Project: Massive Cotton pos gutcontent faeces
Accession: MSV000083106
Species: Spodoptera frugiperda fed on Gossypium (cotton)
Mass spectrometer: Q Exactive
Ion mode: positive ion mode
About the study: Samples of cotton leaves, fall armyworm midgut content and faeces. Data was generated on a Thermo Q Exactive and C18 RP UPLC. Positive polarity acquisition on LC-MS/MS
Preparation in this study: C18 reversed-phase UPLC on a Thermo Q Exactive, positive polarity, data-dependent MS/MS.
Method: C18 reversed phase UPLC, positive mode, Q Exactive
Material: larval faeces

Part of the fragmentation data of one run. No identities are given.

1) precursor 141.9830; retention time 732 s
strong (>30%): 118.9677
medium (5-30%): 141.9831 100.9572 59.9309

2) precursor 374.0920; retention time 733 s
strong (>30%): 351.0762 333.0657 268.0392
medium (5-30%): 374.0922 328.0606 318.0427 300.0319 274.0525
weak (<5%): 310.0497 295.0259 277.0153 251.0362 250.0285 222.0338

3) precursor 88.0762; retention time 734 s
strong (>30%): 60.0451
medium (5-30%): 88.0763 70.0658

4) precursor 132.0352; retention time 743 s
strong (>30%): 89.0025 88.0048
medium (5-30%): 117.9597 115.9643 112.0181 111.0207 100.0144 98.0077 97.0100 79.9972 78.9996
weak (<5%): 79.0184

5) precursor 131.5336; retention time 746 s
strong (>30%): 88.0048 78.9996
medium (5-30%): 115.9644 97.0101 79.0185
weak (<5%): 111.0207

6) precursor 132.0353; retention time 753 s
strong (>30%): 89.0025 88.0048
medium (5-30%): 117.9599 115.9644 112.0183 111.0206 100.0144 98.0078 97.0102 79.9972 78.9995

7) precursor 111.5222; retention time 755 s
strong (>30%): 89.0026 88.0048
medium (5-30%): 98.0078 97.0100 79.9973 78.9996

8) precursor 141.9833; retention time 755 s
strong (>30%): 118.9676
medium (5-30%): 141.9834 100.9570 59.9309
weak (<5%): 114.0189 91.9929 51.0170

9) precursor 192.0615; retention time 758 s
strong (>30%): 128.0195
medium (5-30%): 151.0353 146.0299 123.9644 110.0090 100.0247 96.9956 82.0144
weak (<5%): 169.0343 72.0449

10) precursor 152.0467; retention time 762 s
strong (>30%): 111.0206 88.0048
medium (5-30%): 138.9800 133.9748 115.9643 100.0143 97.0100 79.0184 78.9995

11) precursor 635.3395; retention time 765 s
strong (>30%): 635.3402
medium (5-30%): 349.1105 347.0944
weak (<5%): 618.2049 564.3940 440.6630 388.1224 379.3069 249.8643 125.0262 119.8345 67.0214

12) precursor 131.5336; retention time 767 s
strong (>30%): 88.0048 78.9995
medium (5-30%): 115.9643 111.0204 97.0100

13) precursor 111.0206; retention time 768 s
strong (>30%): 88.0048
medium (5-30%): 97.0100 78.9996

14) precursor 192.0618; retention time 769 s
strong (>30%): 128.0195
medium (5-30%): 151.0353 146.0298 123.9642 110.0091 100.0248 96.9957 82.0144
weak (<5%): 169.0344

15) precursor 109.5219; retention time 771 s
strong (>30%): 87.0046 77.9994
weak (<5%): 72.9377

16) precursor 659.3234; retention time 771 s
strong (>30%): 659.3249 399.1988 283.1151
medium (5-30%): 301.1260
weak (<5%): 607.3423 601.2953 435.4758 425.0894 391.9409 230.0008 190.8079 183.9204 121.0996 104.9390

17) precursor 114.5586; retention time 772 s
strong (>30%): 71.0297 62.0245
medium (5-30%): 94.0456 92.0000 91.0012 82.9948 69.0705
weak (<5%): 53.0193

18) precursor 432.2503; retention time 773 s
strong (>30%): 387.1929 331.1305
medium (5-30%): 388.3119 331.1082 319.1949 275.0673 252.9852 216.2762 175.0154
weak (<5%): 95.0861 83.0497

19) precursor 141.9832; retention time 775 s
strong (>30%): 118.9676
medium (5-30%): 141.9835 100.9573 59.9310

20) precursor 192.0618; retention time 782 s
strong (>30%): 128.0195
medium (5-30%): 151.0353 146.0298 123.9648 110.0091 100.0248 96.9955 82.0144
weak (<5%): 169.0344 118.9842

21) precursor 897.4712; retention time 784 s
strong (>30%): 897.4819 573.3760
medium (5-30%): 571.3606
weak (<5%): 349.1107 347.0950 299.1108

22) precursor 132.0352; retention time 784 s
strong (>30%): 89.0026 88.0048
medium (5-30%): 117.9596 115.9643 112.0182 111.0206 98.0077 97.0102 79.9973 79.0184 78.9995
weak (<5%): 100.0145

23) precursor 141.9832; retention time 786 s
strong (>30%): 118.9676
medium (5-30%): 141.9834 100.9571 59.9309

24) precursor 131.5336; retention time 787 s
strong (>30%): 88.0048
medium (5-30%): 115.9643 111.0206 97.0099 79.0184 78.9996
weak (<5%): 116.9722

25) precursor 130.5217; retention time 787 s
strong (>30%): 126.9722 108.0232 87.0047 85.0074
medium (5-30%): 113.9638 77.9995 76.0022 67.9355 53.0027

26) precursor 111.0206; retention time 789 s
strong (>30%): 88.0049 78.9996
medium (5-30%): 97.0100 77.9994

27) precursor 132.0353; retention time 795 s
strong (>30%): 89.0025 88.0048
medium (5-30%): 117.9596 115.9646 112.0183 111.0206 100.0142 98.0077 97.0099 79.9972 78.9996

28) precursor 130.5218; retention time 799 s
strong (>30%): 126.9721 108.0232 85.0074 76.0022
medium (5-30%): 113.9642 97.0152 93.0370 90.0076 88.0102 87.0047 77.9995 73.9816 70.9963

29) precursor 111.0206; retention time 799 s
strong (>30%): 88.0048 78.9996
medium (5-30%): 97.0101

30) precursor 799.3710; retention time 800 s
strong (>30%): 619.3450
medium (5-30%): 693.3453 349.1102 347.0947 198.0891
weak (<5%): 473.2506

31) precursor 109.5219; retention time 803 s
strong (>30%): 87.0046 77.9994
medium (5-30%): 86.0071
weak (<5%): 77.0016

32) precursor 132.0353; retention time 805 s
strong (>30%): 89.0025 88.0048
medium (5-30%): 117.9598 115.9644 112.0184 100.0143 98.0079 97.0100 79.9974 78.9996
weak (<5%): 116.9723 111.0209

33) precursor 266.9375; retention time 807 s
strong (>30%): 203.1390 194.1338
medium (5-30%): 226.1549 220.9061 212.1440 202.8956 185.1284
weak (<5%): 184.8849

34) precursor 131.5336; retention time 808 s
strong (>30%): 88.0048
medium (5-30%): 115.9642 97.0101 78.9996
weak (<5%): 79.0186

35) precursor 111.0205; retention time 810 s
strong (>30%): 88.0048 78.9995
medium (5-30%): 97.0100

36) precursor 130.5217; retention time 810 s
strong (>30%): 126.9724 108.0231 97.0155 85.0075 77.9994 76.0021
medium (5-30%): 127.9722 91.9664 90.0053 87.0047

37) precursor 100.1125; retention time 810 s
strong (>30%): 100.1125 83.0861 55.0549
medium (5-30%): 83.0245 57.0454

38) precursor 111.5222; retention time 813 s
strong (>30%): 89.0025 88.0048
medium (5-30%): 98.0076 97.0100 79.9972 78.9995

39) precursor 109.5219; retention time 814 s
strong (>30%): 87.0046 77.9994

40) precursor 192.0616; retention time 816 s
strong (>30%): 128.0195 110.0091
medium (5-30%): 151.0353 146.0302 123.9645 100.0247 96.9955 82.0143 72.0451
weak (<5%): 169.0346 86.9933 68.9828

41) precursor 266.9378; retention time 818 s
strong (>30%): 203.1391 194.1339
medium (5-30%): 226.1552 220.9061 212.1440 202.8955 185.1285
weak (<5%): 95.0860

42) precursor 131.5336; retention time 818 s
strong (>30%): 88.0048
medium (5-30%): 115.9644 111.0206 97.0100 78.9996
weak (<5%): 79.0184

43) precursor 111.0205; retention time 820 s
strong (>30%): 88.0048 78.9996
medium (5-30%): 97.0097

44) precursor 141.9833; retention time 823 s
strong (>30%): 118.9676
medium (5-30%): 141.9835 100.9572 59.9310

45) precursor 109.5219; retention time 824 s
strong (>30%): 87.0046 77.9994
weak (<5%): 77.0017

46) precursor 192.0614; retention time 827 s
strong (>30%): 128.0194
medium (5-30%): 169.0345 151.0353 146.0298 123.9646 110.0090 100.0247 96.9956 82.0143 72.0449

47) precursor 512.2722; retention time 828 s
strong (>30%): 217.9566 194.9408
medium (5-30%): 471.2454 258.9832 235.9669 215.9716 215.9589 212.9512 205.9689 166.9460 165.1197
weak (<5%): 117.0200 91.9863

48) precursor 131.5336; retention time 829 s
strong (>30%): 88.0048 78.9996
medium (5-30%): 115.9643 111.0207 97.0101 79.0186

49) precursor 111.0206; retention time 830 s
strong (>30%): 88.0048 78.9996

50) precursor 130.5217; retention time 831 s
strong (>30%): 126.9722 108.0232 87.0045 85.0074 77.9993 76.0021
medium (5-30%): 128.9510 127.9722

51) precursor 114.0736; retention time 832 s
strong (>30%): 91.0012 81.9965 71.0297 62.0244
medium (5-30%): 91.0577 73.0474 72.9377

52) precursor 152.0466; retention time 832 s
strong (>30%): 111.0205 88.0048
medium (5-30%): 138.9801 133.9747 115.9643 100.0144 97.0100 79.0184 78.9995

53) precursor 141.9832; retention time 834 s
strong (>30%): 118.9677
medium (5-30%): 141.9836 100.9572 59.9309
weak (<5%): 128.9634

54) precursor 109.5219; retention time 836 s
strong (>30%): 87.0046 77.9994
weak (<5%): 77.0018

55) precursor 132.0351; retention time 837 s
strong (>30%): 89.0025 88.0048
medium (5-30%): 117.9597 115.9645 112.0182 111.0207 100.0142 98.0076 97.0098 79.9972 78.9995

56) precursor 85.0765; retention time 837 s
strong (>30%): 85.0766
medium (5-30%): 68.0501 58.0658
weak (<5%): 56.0454

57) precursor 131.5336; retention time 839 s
strong (>30%): 88.0048 78.9995
medium (5-30%): 116.9718 115.9643 111.0207 97.0098
weak (<5%): 69.9944

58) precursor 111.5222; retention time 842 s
strong (>30%): 89.0025 88.0048
medium (5-30%): 98.0078 97.0101 79.9973 78.9996
weak (<5%): 70.0657

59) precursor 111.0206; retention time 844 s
strong (>30%): 88.0048
medium (5-30%): 78.9995 77.9994

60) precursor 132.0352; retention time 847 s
strong (>30%): 89.0025 88.0048
medium (5-30%): 117.9597 115.9643 112.0185 111.0206 98.0076 97.0099 79.9972 78.9995
weak (<5%): 100.0144

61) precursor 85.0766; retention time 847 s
strong (>30%): 85.0766
medium (5-30%): 68.0501 58.0658
weak (<5%): 70.9084

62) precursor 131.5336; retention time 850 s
strong (>30%): 88.0048 78.9996
medium (5-30%): 115.9642 111.0208 97.0099 79.0182

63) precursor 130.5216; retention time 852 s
strong (>30%): 126.9720 108.0232 87.0044 85.0074
medium (5-30%): 97.0158 82.9457 81.9268 77.9993 76.0020 67.9355 58.9691

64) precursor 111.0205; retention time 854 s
strong (>30%): 88.0048 78.9996
medium (5-30%): 97.0098

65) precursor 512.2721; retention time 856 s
strong (>30%): 217.9566 194.9407
medium (5-30%): 505.2129 483.4491 401.3137 376.2616 297.8143 258.9831 235.9674 221.9901 212.9512 176.9308 166.9458 165.2005

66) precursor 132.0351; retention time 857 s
strong (>30%): 89.0025 88.0048
medium (5-30%): 117.9596 116.9723 115.9645 112.0182 111.0205 100.0145 98.0076 97.0099 79.9973 78.9995
weak (<5%): 91.0092

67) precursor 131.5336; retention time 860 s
strong (>30%): 88.0048
medium (5-30%): 115.9643 111.0206 97.0101 78.9995

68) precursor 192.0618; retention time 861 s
strong (>30%): 128.0195 110.0090
medium (5-30%): 151.0354 150.0218 146.0299 123.9645 118.9840 100.0247 96.9955 82.0143 78.9851 72.0450

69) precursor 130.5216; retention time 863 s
strong (>30%): 126.9723 108.0232 85.0075
medium (5-30%): 116.0141 115.0353 97.0155 87.0048 77.9993 76.0022 67.9355 62.9530

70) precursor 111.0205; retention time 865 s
strong (>30%): 88.0048 78.9995
medium (5-30%): 97.0099

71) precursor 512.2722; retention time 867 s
strong (>30%): 217.9564 212.9513 194.9408
medium (5-30%): 470.0705 435.8467 431.1735 361.8403 258.9832 235.9673 233.9998 219.9855 215.9682 176.9312 166.9459

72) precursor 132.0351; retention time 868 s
strong (>30%): 89.0025 88.0048
medium (5-30%): 117.9598 115.9645 112.0181 111.0205 100.0143 98.0077 97.0101 79.9972 78.9996
weak (<5%): 91.0093

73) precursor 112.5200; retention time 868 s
strong (>30%): 89.0025
medium (5-30%): 98.0078 90.0013 79.9973

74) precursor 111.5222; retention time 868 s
strong (>30%): 89.0025 88.0048
medium (5-30%): 98.0077 97.0100 79.9973 78.9996
weak (<5%): 100.0115

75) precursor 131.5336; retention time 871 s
strong (>30%): 88.0047 78.9995
medium (5-30%): 115.9643 97.0100

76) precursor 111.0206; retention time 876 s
strong (>30%): 88.0048 78.9996
medium (5-30%): 97.0101 77.9995 70.0656

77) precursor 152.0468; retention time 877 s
strong (>30%): 111.0206 88.0048
medium (5-30%): 138.9801 133.9748 115.9644 100.0144 97.0101 78.9996

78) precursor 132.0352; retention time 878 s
strong (>30%): 89.0025 88.0048
medium (5-30%): 117.9597 115.9644 112.0185 111.0208 100.0144 98.0076 97.0100 79.9973 78.9996
weak (<5%): 116.9722

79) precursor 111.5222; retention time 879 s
strong (>30%): 89.0025 88.0048
medium (5-30%): 98.0076 97.0100 91.0063 79.9973 78.9995 70.0657

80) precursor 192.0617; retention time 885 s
strong (>30%): 128.0195
medium (5-30%): 169.0348 151.0353 150.0219 146.0299 123.9645 110.0092 96.9957 82.0144 78.9851 72.0450
weak (<5%): 100.0249

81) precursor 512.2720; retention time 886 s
strong (>30%): 217.9566 212.9512 194.9407
medium (5-30%): 430.3111 309.7268 258.9829 235.9671 234.0001 219.9859 215.9708 215.9576 176.9306 166.9454
weak (<5%): 205.9684

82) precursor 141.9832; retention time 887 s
strong (>30%): 118.9676
medium (5-30%): 141.9835 100.9572 59.9309

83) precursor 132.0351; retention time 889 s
strong (>30%): 89.0025 88.0048
medium (5-30%): 117.9599 115.9644 112.0185 111.0208 100.0145 98.0076 97.0101 79.9974 78.9996

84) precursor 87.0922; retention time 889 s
strong (>30%): 87.0922 70.0658
weak (<5%): 59.0609

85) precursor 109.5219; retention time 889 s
strong (>30%): 87.0046 77.9993

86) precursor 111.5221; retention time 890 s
strong (>30%): 89.0025 88.0048
medium (5-30%): 98.0076 97.0099 79.9973 78.9995
weak (<5%): 91.0065 70.0658

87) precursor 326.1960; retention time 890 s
strong (>30%): 303.1804 237.0972 171.0138 153.0034
medium (5-30%): 285.1694 261.8948 260.1130 233.8995 221.1022 219.0866 155.0191 137.0084 121.0137
weak (<5%): 326.1962

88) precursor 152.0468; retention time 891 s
strong (>30%): 111.0205 88.0048
medium (5-30%): 138.9801 133.9747 115.9643 100.0143 97.0100 78.9995

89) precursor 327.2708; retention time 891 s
strong (>30%): 327.2709 304.1824 171.0139 95.0163 77.0059
medium (5-30%): 238.0981 237.0970 222.1026 220.0870 172.0131 154.0025 153.0034 138.0080 118.0321

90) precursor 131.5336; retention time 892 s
strong (>30%): 88.0047 78.9995
medium (5-30%): 115.9645 111.0206 97.0100
weak (<5%): 100.0142

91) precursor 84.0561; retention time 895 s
strong (>30%): 84.0562 57.0535 56.0502
medium (5-30%): 62.0289
